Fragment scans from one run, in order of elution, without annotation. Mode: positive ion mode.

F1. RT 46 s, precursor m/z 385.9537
83.0489 8
88.1131 1
175.0142 11
185.0054 2
191.1450 3
227.0465 3
231.0759 3
257.0552 11
275.0698 5
313.1189 86
319.2254 1
326.1944 1
327.0820 1
331.1281 36
333.2803 1
345.2139 1
351.2845 2
369.1814 100
369.2575 3
371.1524 1

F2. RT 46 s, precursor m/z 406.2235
175.0138 8
176.0169 5
177.0187 6
231.0771 1
232.0793 2
233.0832 1
276.0699 3
277.0722 4
331.1292 2
332.1321 16
333.1346 55
388.1935 3
389.1971 100
406.2260 5

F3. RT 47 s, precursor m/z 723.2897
336.0347 3
337.1028 100
337.1743 2
337.1983 5
337.2333 7
337.2540 3
409.1727 19
410.1857 1
425.1459 2
427.1503 3
543.1232 1
616.1679 1
663.2115 2
663.4312 1
723.2892 45

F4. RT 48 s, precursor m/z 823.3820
409.1730 10
437.1918 100
823.3760 39

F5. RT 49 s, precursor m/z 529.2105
136.0749 1
143.1664 1
172.0378 1
177.0994 1
215.0826 1
289.1722 1
305.1730 1
306.1206 1
307.1875 6
334.1172 1
341.1070 1
350.1616 1
361.2273 1
376.1226 1
394.1361 4
409.1738 8
413.1427 1
429.1819 1
437.1577 2
452.1958 1
457.1844 2
465.1897 1
467.2039 2
469.1845 5
473.1447 38
483.2014 2
485.3506 1
486.1827 1
487.2046 1
493.1899 1
501.2095 5
511.1961 5
529.2050 100

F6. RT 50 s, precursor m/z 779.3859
290.2666 3
365.1326 5
376.2532 1
391.1709 1
392.1618 2
393.2001 39
393.2514 3
393.2850 7
409.1714 6
410.1821 4
410.2050 3
411.1771 3
411.2077 9
437.1929 7
495.2428 1
616.1734 4
719.3505 1
779.3848 100

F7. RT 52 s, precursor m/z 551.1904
59.0615 2
322.0944 1
372.1365 1
489.1889 4
491.1660 2
491.2910 1
491.3229 1
492.1750 2
493.1681 1
498.3609 1
507.1968 8
515.3720 1
516.3817 1
523.1999 1
533.3900 1
534.3833 1
551.1896 100

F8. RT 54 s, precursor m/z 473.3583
83.0496 1
175.0150 14
227.0450 2
231.0780 4
275.0677 7
331.1295 83
387.1925 100
455.3470 1
473.3595 5

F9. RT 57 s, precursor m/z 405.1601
55.0576 1
57.0715 4
83.0499 5
105.0349 2
119.0239 3
121.0613 2
147.1151 2
163.0743 4
175.0141 31
176.0193 3
227.0484 4
231.0768 1
231.0897 1
261.1098 2
262.9809 2
275.0659 2
276.0803 2
293.0341 30
322.9157 7
323.1795 1
331.0720 3
331.1350 15
332.1102 1
332.1328 38
349.0967 100
387.1970 4
387.2864 3
387.3043 2
387.3252 2
388.1946 58
405.1595 55

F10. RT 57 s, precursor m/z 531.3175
59.0628 10
289.1757 1
307.1830 2
331.1413 1
387.1913 2
475.1565 1
513.3512 1
531.3188 100

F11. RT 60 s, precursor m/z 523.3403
57.0726 1
59.0621 1
106.0773 2
163.0119 2
184.0747 3
261.0014 3
266.1130 1
337.0110 1
365.1352 14
393.0917 1
394.0932 13
450.1545 7
463.2658 5
506.2258 8
523.3365 100

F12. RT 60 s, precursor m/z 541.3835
104.1060 1
105.1084 1
146.9805 1
184.0699 1
262.9776 2
290.1852 1
318.2217 1
334.2767 1
459.0349 2
470.3736 1
481.2260 5
482.2336 20
483.2721 1
505.3974 1
523.2695 1
523.3712 2
541.3862 100

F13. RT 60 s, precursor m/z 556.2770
104.1073 4
162.9506 1
497.2044 22
521.4122 2
556.2780 100

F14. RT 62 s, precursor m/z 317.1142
55.0557 3
57.0736 1
69.0708 4
72.0912 1
95.0907 2
98.9755 6
109.0995 3
123.1159 1
128.9524 2
133.1041 5
135.1155 4
136.1211 1
145.1009 2
180.1413 2
196.9431 4
201.1276 2
203.1743 2
214.9506 3
216.9509 2
236.2441 8
246.2259 3
256.9660 33
264.2372 12
271.2075 3
274.9723 16
281.2475 6
282.2506 49
292.9868 3
299.1445 2
300.2628 36
317.1141 100

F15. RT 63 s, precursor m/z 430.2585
59.0616 3
88.1133 100
303.2324 4
311.2917 19
331.2357 2
333.2847 3
333.3048 2
395.3188 1
412.3363 12
413.1946 1
413.2293 12
413.3237 1
430.2605 42

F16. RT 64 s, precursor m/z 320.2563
88.0754 2
91.0569 2
98.9757 3
109.1042 2
155.0313 3
181.1572 1
256.2624 6
257.2691 10
258.2690 23
302.2245 4
303.1502 4
303.1895 4
320.2549 100

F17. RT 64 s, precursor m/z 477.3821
102.1270 100
219.1783 5
250.1783 7
305.2728 16
317.2053 4
325.2870 13
336.2606 41
389.3283 14
416.9786 5
417.2279 10
417.3331 34
419.2078 19
423.3211 10
441.3704 35
459.3336 20
475.8479 15

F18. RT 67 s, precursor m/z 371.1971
57.0734 5
59.0623 100
101.0579 19
111.0419 3
129.0542 49
147.0632 28
175.0142 3
215.0752 4
241.1769 19
259.1883 25
268.2631 36
289.1475 12
311.1929 9
315.1415 17
355.2299 23
371.1917 46

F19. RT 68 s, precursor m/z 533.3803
104.1073 4
105.1072 1
105.1113 1
267.1743 1
312.2582 1
433.3413 1
472.6809 1
473.2055 3
474.2106 21
497.3639 2
515.3735 5
533.3796 100

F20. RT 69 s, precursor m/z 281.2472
57.0731 7
58.0757 4
65.0404 1
67.0565 1
69.0730 1
81.0722 2
95.0855 2
109.1002 3
121.0270 3
122.0312 5
123.0329 4
123.1163 1
147.1150 2
149.0221 53
150.0256 82
151.0266 100
163.1458 1
206.0866 5
207.0880 6
221.1202 1
221.1453 1
225.1012 3
245.2260 2
263.2305 3
281.2436 7

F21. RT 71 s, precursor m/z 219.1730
54.9877 5
55.0552 1
56.9677 6
71.9548 3
93.0681 2
98.9751 100
99.9762 2
116.9855 6
119.0815 9
121.1009 5
128.0604 3
133.1012 4
145.0685 2
145.0966 3
158.9950 10
159.0082 2
159.0315 26
159.0812 3
161.1008 6
161.1331 1
177.0043 2
177.0412 15
189.1238 4
189.1356 3
203.1410 11
219.1732 63

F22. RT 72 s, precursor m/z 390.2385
57.0727 5
70.0656 1
88.0744 1
123.1181 1
135.1176 1
146.0587 1
186.0717 1
214.1252 1
222.1205 3
285.1650 1
306.1820 23
341.2297 1
355.2600 3
355.2879 1
372.2625 1
372.2903 2
390.2411 100

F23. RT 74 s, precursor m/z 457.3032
59.0610 26
299.1654 4
337.2032 21
397.3663 14
411.3584 4
439.3572 24
457.3027 100

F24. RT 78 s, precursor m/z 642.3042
104.1076 3
282.0394 2
296.0547 1
343.1942 12
361.2095 2
423.1576 1
463.1937 2
467.1846 1
479.1888 5
479.2133 1
497.1976 1
523.2114 5
526.2568 10
526.2770 1
539.1944 1
560.2944 3
582.2874 28
642.3071 100

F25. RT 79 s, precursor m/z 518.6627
104.1093 22
109.1008 14
159.0650 22
184.0730 100
455.1863 68
456.1833 46
459.2314 18
473.2060 19
482.3724 57
483.3930 57
502.3132 29

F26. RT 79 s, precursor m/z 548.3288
86.0987 3
104.1062 2
104.1162 2
125.0021 8
161.1328 2
184.0721 100
185.0761 1
186.0782 4
186.0897 2
195.0046 2
286.0984 2
407.2599 9
425.2665 6
445.2293 9
487.2238 21
505.2290 63
526.3278 2
530.3405 6
546.6035 4

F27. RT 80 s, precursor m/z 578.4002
104.1078 3
184.0730 14
502.3292 6
518.7047 1
520.3387 100
578.3934 12

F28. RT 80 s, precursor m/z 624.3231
104.1072 42
105.1104 8
146.9811 4
337.2742 2
439.2196 1
461.2053 28
483.2491 40
503.1880 5
507.2480 3
521.1968 3
521.2234 3
540.5622 2
542.3207 100
564.2372 3
564.3037 14
566.3189 4
589.4531 2
607.4438 2
622.3118 1
624.3223 68

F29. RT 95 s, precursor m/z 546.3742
86.0974 5
104.1078 21
124.9999 5
166.0632 2
184.0736 100
258.1105 3
363.2897 3
469.2725 2
528.3446 35
544.6013 4

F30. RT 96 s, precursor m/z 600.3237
104.1080 93
105.1114 21
313.2743 3
437.2031 26
459.2473 42
518.3210 100
540.3027 11
583.4395 3
598.5072 5
600.3212 63

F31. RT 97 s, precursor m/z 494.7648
104.1129 24
125.0016 21
184.0748 100
374.9441 36
375.1764 18
416.3648 47
431.1842 19
434.3785 39
459.3849 30
478.3353 61

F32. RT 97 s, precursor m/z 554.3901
104.1092 3
184.0731 15
478.3289 5
496.3403 100
519.4113 1
554.3953 13

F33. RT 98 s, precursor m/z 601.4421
104.1073 15
105.1105 5
106.1127 1
262.0802 1
415.2525 1
437.2042 2
438.2081 3
459.2449 2
460.2523 6
518.3190 2
519.3228 19
540.3218 1
541.3044 3
584.4435 2
601.4440 100

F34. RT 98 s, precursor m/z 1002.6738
104.1091 7
459.2455 4
478.3247 5
496.3374 40
497.3432 7
510.3549 9
518.3217 21
534.2930 6
754.9820 6
910.5556 6
924.5543 5
954.5626 5
991.6719 100
992.6746 21
999.4072 7
999.9294 9

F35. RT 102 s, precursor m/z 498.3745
86.0981 5
104.1082 26
105.1115 10
106.1137 3
125.0002 7
184.0735 100
185.0765 48
186.0778 35
313.2744 2
314.2782 3
315.2805 6
421.2618 2
478.3278 2
480.3350 55
496.7488 4

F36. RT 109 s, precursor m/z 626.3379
104.1073 54
105.1105 11
146.9808 2
184.0736 3
339.2905 2
463.2190 28
485.2640 45
544.3376 100
566.3187 14
624.4454 2
626.3384 70

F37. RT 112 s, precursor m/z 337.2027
57.0704 4
59.0615 11
89.0599 2
107.0866 3
119.0844 3
120.0946 2
122.9728 2
133.0995 7
136.9905 6
139.0032 2
140.9941 5
150.9815 3
151.1462 2
155.0033 2
156.9790 3
165.0209 4
166.9966 10
167.0340 3
170.9939 19
179.0108 3
185.0129 6
199.0011 3
225.0423 5
234.9570 2
239.0525 7
247.0989 2
253.0741 6
263.1219 10
277.2144 3
305.2469 2
319.1959 100
319.2622 9
319.2960 6
320.2871 8
320.3041 9
335.1550 5

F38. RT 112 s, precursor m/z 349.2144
81.0724 2
149.0239 1
244.8887 1
286.8979 6
296.9155 1
313.9456 1
314.9286 3
331.2644 1
331.9487 2
332.2881 1
349.2108 100

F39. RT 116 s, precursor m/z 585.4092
104.1068 21
251.1990 1
270.2202 1
287.1585 5
361.2313 45
444.2524 5
498.2892 2
503.3379 6
510.3560 7
532.3325 2
567.4033 14
568.4617 8
585.4084 100

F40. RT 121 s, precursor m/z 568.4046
104.1063 4
184.0724 12
492.3435 6
509.2635 2
509.2773 1
510.3553 100
568.4077 13

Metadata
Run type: pooled QC
Method: QTOF positive mode
Data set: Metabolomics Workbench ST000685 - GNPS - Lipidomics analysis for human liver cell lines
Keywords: Metabolomics Workbench, ST000685, MS analysis
